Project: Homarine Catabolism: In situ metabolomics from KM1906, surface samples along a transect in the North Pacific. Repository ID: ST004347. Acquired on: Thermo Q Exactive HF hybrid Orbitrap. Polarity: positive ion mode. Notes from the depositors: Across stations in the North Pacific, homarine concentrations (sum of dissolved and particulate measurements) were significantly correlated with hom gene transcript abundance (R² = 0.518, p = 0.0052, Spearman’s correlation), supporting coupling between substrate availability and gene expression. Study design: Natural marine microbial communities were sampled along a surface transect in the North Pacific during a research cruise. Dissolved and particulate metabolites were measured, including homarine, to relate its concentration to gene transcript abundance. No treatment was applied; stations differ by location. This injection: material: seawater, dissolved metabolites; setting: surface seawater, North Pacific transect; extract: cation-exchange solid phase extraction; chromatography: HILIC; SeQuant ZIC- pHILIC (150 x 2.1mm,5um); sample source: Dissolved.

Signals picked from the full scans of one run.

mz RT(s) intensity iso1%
140.144 669 1.6e4 -
116.053 669 1.5e4 -
181.012 670 4.6e4 -
141.074 670 4.4e4 -
71.050 670 1.8e4 -
176.140 671 1.7e4 -
219.936 671 1.5e4 -
209.048 672 3.3e4 -
417.847 672 1.5e4 -
456.884 673 1.9e4 -
72.045 674 1.6e4 -
130.134 674 1.5e4 -
246.099 674 1.5e4 -
353.906 675 3.6e4 -
210.998 675 3.4e4 -
358.878 675 2.1e4 -
318.896 675 1.9e4 -
139.050 675 1.8e4 -
128.082 675 1.6e4 -
214.984 676 2.6e4 -
258.917 676 1.9e4 -
222.950 676 1.6e4 -
143.040 676 1.5e4 -
194.045 676 1.5e4 -
259.951 676 1.5e4 -
178.123 677 2.0e4 -
374.854 677 1.7e4 -
202.934 677 1.7e4 -
473.898 678 1.6e4 -
375.888 679 3.5e4 -
319.930 679 1.9e4 -
354.940 679 1.7e4 -
101.080 679 1.6e4 -
180.982 679 1.6e4 -
334.944 679 1.5e4 -
142.997 679 1.5e4 -
296.919 680 2.1e4 -
318.028 680 2.0e4 -
125.082 680 1.7e4 -
475.894 680 1.6e4 -
116.127 680 1.5e4 -
124.041 681 2.5e4 -
198.149 681 1.6e4 -
197.009 681 1.5e4 -
130.050 682 4.1e4 -
183.102 682 1.5e4 -
146.093 684 6.2e4 -
139.027 684 6.0e4 -
253.946 684 1.7e4 -
147.077 685 6.0e4 -
304.249 685 2.1e4 -
121.076 685 1.7e4 -
206.103 687 4.2e4 -
211.097 687 1.6e4 -
163.033 687 1.6e4 -
204.087 688 1.7e4 -
333.130 688 1.6e4 -
161.009 689 3.1e4 -
77.039 689 2.9e4 -
556.989 689 2.1e4 -
151.097 689 1.8e4 -
189.087 689 1.7e4 -
133.061 690 3.1e4 -
570.986 690 2.6e4 -
564.985 690 2.6e4 -
634.967 690 2.4e4 -
238.986 690 2.1e4 -
318.939 690 1.6e4 -
369.135 690 1.6e4 -
142.086 690 1.5e4 -
105.043 690 6.2e4 -
374.041 690 3.3e4 -
415.018 690 3.1e4 -
412.994 690 2.1e4 -
366.109 690 1.8e4 -
256.166 690 1.8e4 -
436.343 690 1.8e4 -
458.995 690 1.6e4 -
473.057 691 2.1e4 -
158.118 691 1.7e4 -
771.050 691 1.6e4 -
193.095 692 2.4e4 -
452.978 692 2.2e4 -
175.054 692 1.7e4 -
92.071 692 1.6e4 -
652.934 692 1.5e4 -
430.996 693 5.3e4 -
454.018 693 5.0e4 -
509.011 693 4.6e4 28
705.105 693 4.4e4 -
727.087 693 3.6e4 -
155.043 693 2.8e4 -
103.051 693 2.8e4 -
749.069 693 2.7e4 -
496.980 693 2.6e4 -
648.963 693 1.9e4 -
164.971 693 1.9e4 -
765.072 693 1.7e4 -
530.993 694 4.4e4 -
416.052 694 3.4e4 -
117.066 694 3.0e4 -
391.012 694 2.3e4 -
289.249 698 1.5e4 -
90.056 699 6.9e4 -
66.035 699 1.8e4 -
416.374 700 1.5e4 -
288.290 701 1.7e4 -
116.002 702 3.0e4 -
127.087 702 1.7e4 -
151.112 704 1.6e4 -
252.144 704 1.5e4 -
120.056 705 6.6e4 -
111.056 705 4.6e4 -
84.056 705 4.6e4 -
117.139 705 1.9e4 -
144.081 705 1.9e4 -
213.078 705 1.8e4 -
272.143 705 1.7e4 -
97.040 706 7.5e4 -
96.045 706 7.1e4 -
96.056 706 6.8e4 -
85.052 706 5.8e4 -
123.056 706 4.5e4 -
77.039 706 3.4e4 -
107.061 706 3.3e4 -
86.097 706 2.8e4 -
73.040 706 2.3e4 -
70.041 706 2.3e4 -
261.144 706 2.0e4 -
255.979 706 2.0e4 -
109.077 706 1.8e4 -
135.067 706 1.8e4 -
127.062 706 1.7e4 -
200.968 706 1.6e4 -
105.070 706 1.5e4 -
99.056 707 7.4e4 -
73.085 707 1.9e4 -
318.939 707 1.8e4 -
141.091 707 1.7e4 -
98.061 707 1.7e4 -
170.154 707 1.7e4 -
158.097 707 1.5e4 -
69.045 708 4.0e4 -
121.076 708 2.1e4 -
128.144 708 1.7e4 -
302.882 708 1.6e4 -
136.076 708 1.5e4 -
456.884 708 1.5e4 -
198.185 709 2.4e4 -
136.062 709 2.0e4 -
225.016 709 1.7e4 -
122.060 709 1.6e4 -
318.028 709 1.6e4 -
120.004 710 2.0e4 -
88.040 710 2.0e4 -
72.045 710 1.6e4 -
294.973 711 4.4e4 -
165.068 711 2.2e4 -
334.945 711 1.9e4 -
299.943 712 3.1e4 -
77.039 712 3.1e4 -
124.041 712 2.9e4 -
334.090 712 2.4e4 -
250.892 712 1.5e4 -
227.292 713 2.0e4 -
447.348 713 1.8e4 -
140.144 713 1.7e4 -
125.082 713 1.5e4 -
198.950 714 2.4e4 -
384.359 714 1.7e4 -
115.087 714 1.7e4 -
241.004 715 1.8e4 -
259.951 715 1.7e4 -
141.091 715 1.7e4 -
473.898 715 1.6e4 -
124.051 716 2.4e4 -
151.097 716 1.9e4 -
101.060 716 1.8e4 -
329.280 716 1.6e4 -
126.067 717 2.1e4 -
375.938 717 1.9e4 -
457.880 717 1.9e4 -
354.940 717 1.9e4 -
211.097 717 1.5e4 -
322.867 717 2.5e4 -
333.056 717 2.2e4 -
115.051 717 1.5e4 -
63.064 718 2.9e4 -
100.040 718 1.8e4 -
71.050 718 1.8e4 -
143.011 718 1.8e4 -
213.279 718 1.6e4 -
398.913 718 1.6e4 -
232.114 718 1.5e4 -
148.035 718 1.5e4 -
352.910 719 1.9e4 -
184.920 719 1.8e4 -
230.175 719 1.6e4 -
304.176 719 1.5e4 -
274.894 720 4.1e4 -
